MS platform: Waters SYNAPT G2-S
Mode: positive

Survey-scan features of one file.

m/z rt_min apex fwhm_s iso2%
183.189 16.11 9.9e2 58 -
207.028 16.11 8.3e2 60 -
1068.361 16.11 6.3e2 24 -
355.073 16.14 3.9e3 119 -
356.074 16.14 1.8e3 75 -
1134.371 16.14 7.3e2 11 -
688.232 16.14 6.0e2 19 -
130.153 16.20 1.3e3 53 -
503.119 16.20 1.1e3 47 -
1152.296 16.20 8.1e2 13 -
917.736 16.23 1.1e3 20 -
1095.379 16.23 1.0e3 30 -
815.683 16.23 9.9e2 36 -
1149.292 16.23 7.4e2 13 -
775.651 16.23 5.7e2 28 -
789.664 16.26 1.1e3 24 -
813.666 16.26 7.7e2 19 -
801.662 16.26 6.7e2 24 -
1133.367 16.29 3.2e3 41 -
1096.368 16.29 1.0e3 26 -
1171.397 16.29 8.9e2 13 -
827.681 16.29 7.8e2 20 -
1153.294 16.29 6.0e2 19 -
731.164 16.33 8.5e2 49 -
613.205 16.33 8.4e2 42 -
841.702 16.38 1.2e3 28 -
1149.299 16.38 1.1e3 34 -
1128.370 16.42 1.7e4 36 109
550.643 16.42 6.9e3 36 12
1134.367 16.42 1.5e3 34 -
815.688 16.42 1.1e3 15 -
1172.399 16.42 7.3e2 13 -
1169.402 16.42 6.1e2 36 -
855.716 16.45 8.5e2 26 -
1150.303 16.48 1.2e3 22 67
893.733 16.48 1.1e3 43 -
803.683 16.48 9.1e2 49 -
818.704 16.48 7.7e2 19 -
917.744 16.48 7.6e2 15 -
919.756 16.51 1.2e3 21 -
829.700 16.51 1.2e3 34 -
1135.368 16.51 7.5e2 32 -
870.744 16.55 6.7e2 49 -
1170.403 16.60 6.8e2 38 -
1149.313 16.63 6.2e2 19 -
843.716 16.67 1.4e3 39 21
710.230 16.67 1.1e3 36 -
538.181 16.67 6.7e2 17 -
909.310 16.70 1.1e3 24 -
817.698 16.73 1.4e3 55 -
869.734 16.73 1.2e3 37 -
810.779 16.77 6.0e2 15 -
830.703 16.77 5.9e2 47 -
832.725 16.77 5.6e2 21 -
921.771 16.82 8.0e2 66 -
857.730 16.82 7.1e2 43 -
898.769 16.82 6.4e2 32 -
551.521 16.82 6.0e2 32 -
869.722 16.85 8.7e2 13 -
921.757 16.89 8.5e2 26 -
831.714 16.95 1.1e3 54 -
910.307 16.95 6.0e2 15 -
537.501 16.95 6.0e2 64 -
897.768 16.98 1.1e3 56 -
551.516 16.98 6.5e2 53 -
895.752 17.04 1.2e3 28 -
1129.371 17.07 3.0e3 88 -
366.413 17.07 7.9e2 39 -
832.716 17.07 7.3e2 28 -
924.789 17.11 6.2e2 58 -
570.618 17.11 5.7e2 35 -
846.738 17.14 8.5e2 31 -
871.749 17.17 1.3e3 54 -
269.098 17.17 1.2e3 147 -
285.334 17.17 8.4e2 45 -
845.732 17.26 1.5e3 64 -
346.349 17.26 5.7e2 13 -
899.781 17.29 7.0e2 66 -
872.755 17.29 6.1e2 6 -
280.096 17.32 9.9e2 306 -
873.759 17.36 6.1e2 26 -
923.787 17.39 9.0e2 67 -
763.251 17.39 8.7e2 20 -
388.398 17.39 7.0e2 71 -
258.277 17.44 1.2e3 188 -
846.731 17.44 6.5e2 60 -
285.332 17.48 7.3e2 20 -
221.082 17.48 6.0e2 47 -
983.328 17.51 1.6e3 11 -
751.260 17.54 3.0e3 311 -
538.176 17.54 1.2e3 32 -
859.747 17.54 6.9e2 84 -
710.239 17.66 9.0e2 13 -
779.179 17.66 6.9e2 90 -
925.796 17.66 5.6e2 24 -
752.263 17.80 1.4e3 55 -
488.520 17.80 5.6e2 24 -
611.203 17.85 5.7e3 289 -
947.327 17.85 1.9e3 11 51
873.299 17.85 1.5e3 9 65
950.326 17.85 1.3e3 11 -
1021.352 17.85 1.1e3 11 84
763.245 17.85 8.2e2 13 -
874.291 17.85 6.5e2 13 -
1001.250 17.85 6.3e2 20 -
705.161 17.88 6.1e2 45 -
348.329 17.95 9.5e2 91 -
503.115 17.95 7.0e2 13 -
202.176 17.95 7.0e2 56 -
282.050 17.95 6.5e2 60 -
1132.370 18.01 9.2e2 28 -
614.193 18.01 6.1e2 30 -
910.286 18.10 9.7e2 28 -
873.766 18.10 6.2e2 62 -
688.223 18.14 1.5e3 78 -
762.254 18.14 1.2e3 8 -
388.399 18.14 9.3e2 47 -
182.185 18.17 8.1e3 196 -
542.580 18.17 5.7e2 51 -
693.203 18.17 5.7e2 49 -
214.249 18.24 3.0e3 268 -
948.328 18.32 7.1e2 23 -
1131.370 18.36 1.3e3 55 -
341.020 18.36 9.5e2 40 -
242.281 18.39 1.7e3 203 -
752.264 18.39 1.3e3 87 -
984.332 18.42 6.9e2 23 -
183.189 18.46 1.3e3 128 -
335.343 18.46 9.0e2 92 -
875.302 18.46 6.9e2 19 -
612.201 18.54 4.1e3 251 -
460.490 18.64 8.0e2 11 -
1132.371 18.70 8.0e2 74 -
614.200 18.70 8.0e2 56 -
901.794 18.77 6.1e2 15 -
215.253 18.83 6.5e2 66 -
1057.362 18.87 6.6e2 23 -
613.201 18.95 1.8e3 175 -
212.233 19.02 1.6e3 102 -
282.049 19.02 5.8e2 21 -
306.307 19.09 1.1e3 134 -
1057.349 19.14 1.2e3 17 -
909.296 19.21 1.5e3 27 -
1131.371 19.21 1.1e3 64 -
835.275 19.24 1.7e3 36 -
614.194 19.24 6.5e2 21 -
706.164 19.24 5.6e2 11 -
984.325 19.27 7.4e2 31 -
948.332 19.27 6.9e2 61 -
340.804 19.27 6.7e2 51 -
947.325 19.40 7.8e2 19 -
836.277 19.40 6.0e2 67 -
1001.253 19.50 6.5e2 74 -
706.155 19.55 1.0e3 23 -
731.166 19.58 1.2e3 17 -
388.400 19.58 7.0e2 25 -
1057.350 19.62 1.4e3 31 -
873.300 19.62 9.3e2 6 -
144.921 19.65 1.4e3 74 -
1151.297 19.65 5.9e2 19 -
114.886 19.69 7.4e2 123 -
346.312 19.69 6.2e2 103 -
1055.351 19.72 1.7e3 19 -
752.263 19.72 9.9e2 78 -
1129.382 19.81 8.2e2 27 -
1149.298 19.87 5.7e2 29 -
949.332 19.91 5.9e2 27 -
1128.357 19.94 6.2e2 23 -
928.228 19.94 6.0e2 89 -
322.833 20.00 7.6e2 80 -
230.243 20.00 6.5e2 30 -
1077.269 20.00 6.2e2 23 -
321.133 20.03 7.1e2 65 -
552.655 20.03 6.3e2 11 -
752.268 20.06 6.6e2 25 -
366.413 20.13 8.5e2 32 -
853.211 20.13 6.1e2 25 -
947.329 20.18 2.3e3 11 78
873.300 20.18 2.1e3 11 -
874.303 20.18 2.1e3 11 45
982.319 20.18 1.8e3 34 -
613.200 20.18 1.3e3 103 -
1021.352 20.18 1.0e3 21 -
94.922 20.18 7.9e2 57 -
332.814 20.18 6.2e2 76 -
327.384 20.18 5.8e2 17 -
779.183 20.22 1.3e3 47 -
404.783 20.22 9.1e2 81 -
372.751 20.25 7.4e2 87 -
632.133 20.28 6.7e2 100 -
429.097 20.28 5.8e2 25 -
420.758 20.32 1.1e3 161 -
1057.351 20.32 7.2e2 15 -
732.159 20.35 5.7e2 25 -
356.777 20.41 1.0e3 43 -
873.303 20.41 7.1e2 40 -
240.230 20.51 6.1e2 11 -
338.808 20.54 9.6e2 89 -
836.268 20.54 7.9e2 29 -
438.732 20.54 7.2e2 11 -
1056.350 20.63 1.1e3 9 -
551.650 20.70 6.3e2 45 -
706.161 20.73 8.7e2 15 -
982.329 20.76 9.1e2 17 -
436.733 20.85 9.6e2 147 -
332.906 20.95 5.8e2 23 -
354.783 20.98 1.0e3 172 -
179.030 20.98 6.9e2 114 -
281.051 21.14 8.9e2 29 -
177.874 21.17 8.2e2 147 -
762.241 21.26 6.4e2 19 -
494.697 21.26 6.0e2 46 -
298.813 21.30 1.4e3 210 -
1077.268 21.30 1.0e3 17 -
356.776 21.33 9.5e2 55 -
948.324 21.33 5.8e2 29 -
282.838 21.36 8.0e2 105 -
761.255 21.40 1.1e3 15 -
409.189 21.43 6.1e2 51 -
929.224 21.55 8.3e2 35 -
1078.271 21.55 7.6e2 23 -
332.306 21.55 7.1e2 21 -
340.882 21.55 6.6e2 15 -
855.202 21.59 8.4e2 45 -
614.199 21.59 6.1e2 88 -
277.104 21.62 7.7e2 15 -
1056.331 21.65 6.5e2 27 -
332.813 21.65 6.2e2 61 -
982.324 21.71 1.2e3 32 -
836.274 21.71 6.8e2 90 -
366.412 21.81 7.0e2 43 -
707.156 21.84 1.1e3 45 -
780.170 21.90 8.0e2 9 -
928.226 22.00 1.1e3 49 -
346.312 22.00 5.8e2 76 -
909.295 22.03 1.1e3 114 -
1054.341 22.07 1.3e3 38 -
930.224 22.07 7.1e2 36 -
300.812 22.07 6.8e2 25 -
1131.371 22.07 5.7e2 48 -
1054.350 22.12 1.1e3 78 -
633.132 22.15 6.6e2 166 -
855.202 22.22 1.1e3 44 -
1078.286 22.29 8.9e2 13 -
1151.301 22.38 1.8e3 76 -
782.169 22.38 5.8e2 21 -
732.168 22.41 1.2e3 40 -
314.788 22.41 7.2e2 113 -
631.133 22.44 1.1e3 58 -
980.328 22.44 1.1e3 29 -
708.155 22.44 8.8e2 61 -
1058.346 22.44 6.3e2 63 -
1149.301 22.48 1.5e3 153 -
234.915 22.48 8.4e2 36 -
873.300 22.53 1.2e3 15 94
314.846 22.53 9.6e2 34 -
948.327 22.53 9.4e2 23 -
94.923 22.53 9.2e2 92 -
392.912 22.53 6.1e2 74 -
688.227 22.53 5.7e2 36 -
1077.274 22.57 1.7e3 61 -
382.820 22.60 7.4e2 40 -
929.226 22.63 1.2e3 86 -
783.177 22.63 5.6e2 48 -
1076.276 22.67 1.8e3 137 -
1152.300 22.67 1.3e3 84 -
321.132 22.67 7.5e2 27 -
632.132 22.70 6.6e2 11 -
380.821 22.76 1.8e3 206 -
180.867 22.76 8.7e2 153 -
705.156 22.79 2.1e3 185 -
429.246 22.86 6.2e2 40 -
1153.294 22.89 9.1e2 52 -
1004.242 22.89 8.4e2 17 -
164.123 22.98 2.0e3 119 -
707.157 22.98 1.5e3 50 -
218.940 22.98 1.2e3 83 -
1057.353 22.98 6.7e2 17 -
782.180 23.01 1.1e3 75 -
732.165 23.05 1.4e3 97 -
1004.252 23.05 1.2e3 92 -
365.161 23.05 6.7e2 72 -
1077.276 23.08 1.8e3 72 -
1149.289 23.08 1.1e3 15 -
857.204 23.08 6.1e2 52 -
855.203 23.12 1.4e3 72 -
356.778 23.12 7.8e2 56 -
366.413 23.12 6.2e2 69 -
1054.333 23.12 6.0e2 19 -
176.870 23.15 5.2e4 257 -
780.186 23.15 1.8e3 9 -
928.228 23.15 1.4e3 94 -
396.796 23.15 1.2e3 92 -
234.914 23.15 1.1e3 63 -
178.868 23.20 9.9e3 255 -
1003.251 23.20 1.7e3 119 -
929.228 23.20 1.6e3 59 -
731.162 23.24 2.9e3 134 -
686.229 23.24 2.3e3 15 -
332.813 23.24 8.3e2 88 -
780.179 23.27 1.8e3 25 -
1153.303 23.27 9.6e2 68 -
372.833 23.27 6.6e2 48 -
1151.301 23.31 2.0e3 69 -
1002.252 23.31 1.6e3 87 -
1150.301 23.31 1.6e3 136 -
332.898 23.31 9.6e2 46 -
356.859 23.31 9.2e2 52 -
853.204 23.34 1.9e3 123 -
1078.275 23.34 1.5e3 90 -
316.921 23.34 7.5e2 67 -
1001.253 23.40 1.6e3 88 -
927.227 23.40 1.5e3 113 -
733.167 23.40 7.7e2 58 -
706.158 23.43 1.7e3 84 -
138.932 23.43 6.6e2 27 -
136.934 23.46 3.7e3 94 -
930.215 23.46 7.1e2 13 -
258.276 23.46 6.0e2 23 -
779.180 23.50 2.4e3 155 73
856.200 23.50 9.4e2 50 -
930.229 23.53 9.3e2 38 -
1153.286 23.53 6.4e2 38 -
298.871 23.53 5.9e2 164 -
1075.275 23.56 1.9e3 63 -
927.228 23.56 1.6e3 27 -
340.883 23.65 1.1e3 100 -
381.255 23.69 7.1e2 98 -
1002.253 23.72 1.2e3 17 -
1150.307 23.79 1.1e3 19 -
365.163 23.84 6.4e2 9 -
779.184 23.94 1.4e3 15 -
1058.344 23.94 6.4e2 70 -
306.310 23.94 6.3e2 23 -
909.299 23.97 1.1e3 19 -
364.846 24.01 1.3e3 70 -
1057.340 24.25 8.6e2 17 -
300.863 24.28 6.2e2 36 -
910.292 24.35 7.5e2 29 -
570.615 24.54 8.1e2 15 -
910.300 24.60 7.2e2 19 -
947.327 24.88 1.6e3 11 -
949.324 24.88 1.5e3 11 -
875.301 24.88 1.2e3 11 -
